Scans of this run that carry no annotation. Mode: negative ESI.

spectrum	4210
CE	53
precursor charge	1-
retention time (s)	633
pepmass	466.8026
No. | mass/charge | Abund
--- | --- | ---
1 | 73.563 | 0.59
2 | 76.594 | 0.77
3 | 115.561 | 0.70
4 | 128.961 | 1.00
5 | 239.742 | 0.73
6 | 407.531 | 0.76

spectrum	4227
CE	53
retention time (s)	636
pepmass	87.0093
No. | mass/charge | Abund
--- | --- | ---
1 | 59.014 | 0.09
2 | 72.993 | 0.08
3 | 87.009 | 1.00

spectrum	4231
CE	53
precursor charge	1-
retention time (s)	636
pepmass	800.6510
No. | mass/charge | Abund
--- | --- | ---
1 | 91.973 | 0.31
2 | 96.024 | 0.10
3 | 128.961 | 1.00
4 | 296.882 | 0.16
5 | 344.211 | 0.11
6 | 380.842 | 0.33
7 | 464.804 | 0.27
8 | 509.482 | 0.10
9 | 548.763 | 0.27
10 | 780.510 | 0.15

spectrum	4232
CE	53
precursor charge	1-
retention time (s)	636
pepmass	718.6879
No. | mass/charge | Abund
--- | --- | ---
1 | 51.900 | 0.12
2 | 73.099 | 0.11
3 | 91.975 | 0.60
4 | 126.057 | 0.13
5 | 128.961 | 1.00
6 | 276.001 | 0.13
7 | 380.843 | 0.31
8 | 464.804 | 0.22
9 | 466.804 | 0.32
10 | 506.575 | 0.17
11 | 509.341 | 0.14
12 | 716.429 | 0.15

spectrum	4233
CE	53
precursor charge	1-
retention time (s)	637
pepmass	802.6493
No. | mass/charge | Abund
--- | --- | ---
1 | 91.975 | 0.22
2 | 126.857 | 0.15
3 | 128.961 | 1.00
4 | 132.952 | 0.14
5 | 198.970 | 0.14
6 | 222.049 | 0.14
7 | 234.846 | 0.19
8 | 279.757 | 0.17
9 | 548.765 | 0.20
10 | 550.766 | 0.18
11 | 624.509 | 0.25
12 | 751.289 | 0.20

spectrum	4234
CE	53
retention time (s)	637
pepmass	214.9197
No. | mass/charge | Abund
--- | --- | ---
1 | 66.624 | 0.64
2 | 80.447 | 0.68
3 | 212.084 | 1.00

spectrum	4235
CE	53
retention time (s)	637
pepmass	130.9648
No. | mass/charge | Abund
--- | --- | ---
1 | 57.208 | 0.33
2 | 59.625 | 0.28
3 | 60.515 | 0.30
4 | 62.738 | 0.32
5 | 73.504 | 0.34
6 | 85.030 | 0.42
7 | 91.974 | 1.00
8 | 93.650 | 0.46
9 | 109.456 | 0.33

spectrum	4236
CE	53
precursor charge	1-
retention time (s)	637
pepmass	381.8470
No. | mass/charge | Abund
--- | --- | ---
1 | 68.041 | 0.43
2 | 73.017 | 0.48
3 | 91.975 | 1.00
4 | 156.927 | 0.49
5 | 244.088 | 0.42
6 | 246.129 | 0.46
7 | 349.145 | 0.49

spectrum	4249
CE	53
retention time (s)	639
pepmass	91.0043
No. | mass/charge | Abund
--- | --- | ---
1 | 53.629 | 0.92
2 | 58.869 | 0.90
3 | 64.096 | 1.00
4 | 66.571 | 0.97
5 | 83.587 | 0.92
6 | 85.212 | 0.81

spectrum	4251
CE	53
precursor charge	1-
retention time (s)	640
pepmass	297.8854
No. | mass/charge | Abund
--- | --- | ---
1 | 51.970 | 0.34
2 | 72.895 | 0.57
3 | 91.976 | 1.00
4 | 164.058 | 0.59
5 | 175.815 | 0.49
6 | 197.243 | 0.46
7 | 273.141 | 0.50

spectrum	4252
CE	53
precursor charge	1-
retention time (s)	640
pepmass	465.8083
No. | mass/charge | Abund
--- | --- | ---
1 | 129.038 | 0.59
2 | 158.113 | 0.71
3 | 297.886 | 0.80
4 | 444.531 | 1.00

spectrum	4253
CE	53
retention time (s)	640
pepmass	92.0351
No. | mass/charge | Abund
--- | --- | ---
1 | 60.686 | 0.07
2 | 83.451 | 0.08
3 | 92.035 | 1.00

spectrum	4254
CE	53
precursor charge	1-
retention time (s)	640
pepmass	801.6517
No. | mass/charge | Abund
--- | --- | ---
1 | 128.961 | 1.00
2 | 650.447 | 0.37
3 | 659.578 | 0.32
4 | 746.787 | 0.42

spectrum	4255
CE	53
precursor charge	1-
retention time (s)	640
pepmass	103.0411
No. | mass/charge | Abund
--- | --- | ---
1 | 57.034 | 0.56
2 | 59.014 | 1.00
3 | 73.030 | 0.50
4 | 103.041 | 0.91

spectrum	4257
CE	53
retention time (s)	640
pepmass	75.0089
No. | mass/charge | Abund
--- | --- | ---
1 | 61.468 | 0.06
2 | 75.009 | 1.00

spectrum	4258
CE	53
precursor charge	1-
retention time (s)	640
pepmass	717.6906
No. | mass/charge | Abund
--- | --- | ---
1 | 65.050 | 0.23
2 | 91.974 | 1.00
3 | 112.890 | 0.23
4 | 236.164 | 0.28
5 | 345.849 | 0.27
6 | 513.763 | 0.25
7 | 715.134 | 0.29

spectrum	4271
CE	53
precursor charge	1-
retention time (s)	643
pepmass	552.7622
No. | mass/charge | Abund
--- | --- | ---
1 | 65.092 | 0.32
2 | 91.974 | 1.00
3 | 206.054 | 0.43
4 | 249.309 | 0.46
5 | 395.475 | 0.49

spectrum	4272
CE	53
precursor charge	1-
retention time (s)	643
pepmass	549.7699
No. | mass/charge | Abund
--- | --- | ---
1 | 52.070 | 0.43
2 | 58.941 | 0.48
3 | 91.972 | 0.73
4 | 91.977 | 1.00
5 | 405.474 | 0.61
6 | 460.891 | 0.55
7 | 472.209 | 0.47
8 | 513.398 | 0.55

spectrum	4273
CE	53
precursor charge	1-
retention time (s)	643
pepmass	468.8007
No. | mass/charge | Abund
--- | --- | ---
1 | 56.570 | 0.87
2 | 63.923 | 0.75
3 | 64.169 | 0.77
4 | 65.155 | 0.82
5 | 82.686 | 0.92
6 | 248.207 | 1.00
7 | 280.648 | 0.87
8 | 403.970 | 0.98

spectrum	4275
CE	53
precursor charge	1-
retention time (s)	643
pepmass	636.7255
No. | mass/charge | Abund
--- | --- | ---
1 | 51.420 | 0.73
2 | 57.281 | 0.71
3 | 63.400 | 0.71
4 | 66.273 | 0.71
5 | 66.980 | 0.74
6 | 95.826 | 0.80
7 | 119.636 | 0.87
8 | 123.217 | 0.77
9 | 151.409 | 0.76
10 | 302.019 | 1.00

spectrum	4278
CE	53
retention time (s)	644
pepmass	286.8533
No. | mass/charge | Abund
--- | --- | ---
1 | 67.048 | 0.58
2 | 91.977 | 1.00
3 | 137.836 | 0.58
4 | 264.027 | 0.79

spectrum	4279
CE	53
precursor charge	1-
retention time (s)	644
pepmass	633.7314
No. | mass/charge | Abund
--- | --- | ---
1 | 67.895 | 0.41
2 | 91.976 | 1.00
3 | 189.946 | 0.48
4 | 207.789 | 0.48
5 | 221.235 | 0.50
6 | 225.775 | 0.48
7 | 306.090 | 0.51
8 | 349.115 | 0.63
9 | 367.840 | 0.50
10 | 412.236 | 0.48
11 | 510.474 | 0.51

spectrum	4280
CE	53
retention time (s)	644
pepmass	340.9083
No. | mass/charge | Abund
--- | --- | ---
1 | 50.420 | 0.49
2 | 54.478 | 0.49
3 | 54.585 | 0.56
4 | 66.530 | 0.57
5 | 67.646 | 0.52
6 | 91.976 | 1.00
7 | 141.546 | 0.68
8 | 147.555 | 0.69
9 | 289.306 | 0.59

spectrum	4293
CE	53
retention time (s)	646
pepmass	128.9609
No. | mass/charge | Abund
--- | --- | ---
1 | 50.407 | 0.79
2 | 56.719 | 0.73
3 | 71.574 | 0.82
4 | 91.302 | 0.99
5 | 115.509 | 1.00

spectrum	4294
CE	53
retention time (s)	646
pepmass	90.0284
No. | mass/charge | Abund
--- | --- | ---
1 | 55.727 | 0.03
2 | 85.163 | 0.03
3 | 90.028 | 1.00

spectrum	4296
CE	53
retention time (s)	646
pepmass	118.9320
No. | mass/charge | Abund
--- | --- | ---
1 | 59.013 | 1.00
2 | 91.925 | 0.54

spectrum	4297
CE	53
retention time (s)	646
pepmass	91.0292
No. | mass/charge | Abund
--- | --- | ---
1 | 64.330 | 0.21
2 | 69.310 | 0.19
3 | 91.029 | 1.00

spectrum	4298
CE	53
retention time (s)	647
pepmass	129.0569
No. | mass/charge | Abund
--- | --- | ---
1 | 51.252 | 0.75
2 | 82.563 | 1.00

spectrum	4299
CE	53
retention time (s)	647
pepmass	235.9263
No. | mass/charge | Abund
--- | --- | ---
1 | 51.617 | 0.70
2 | 53.378 | 0.78
3 | 56.142 | 0.73
4 | 56.737 | 0.63
5 | 58.076 | 0.77
6 | 84.482 | 0.92
7 | 90.305 | 0.95
8 | 90.882 | 0.78
9 | 94.155 | 0.87
10 | 100.524 | 1.00
11 | 116.850 | 0.80
12 | 121.784 | 0.76
13 | 128.519 | 0.91
14 | 130.176 | 0.90

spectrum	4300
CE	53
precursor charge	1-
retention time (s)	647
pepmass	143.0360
No. | mass/charge | Abund
--- | --- | ---
1 | 52.054 | 0.60
2 | 76.972 | 0.59
3 | 85.030 | 0.61
4 | 91.973 | 1.00

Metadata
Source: Rattus norvegicus
Mass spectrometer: Thermo Q Exactive Orbitrap
Material: serum
Health: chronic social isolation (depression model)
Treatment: fluoxetine
Dose: 15 mg/kg/day
Time: 3 weeks treatment
This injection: group: Chronic social isolation
Data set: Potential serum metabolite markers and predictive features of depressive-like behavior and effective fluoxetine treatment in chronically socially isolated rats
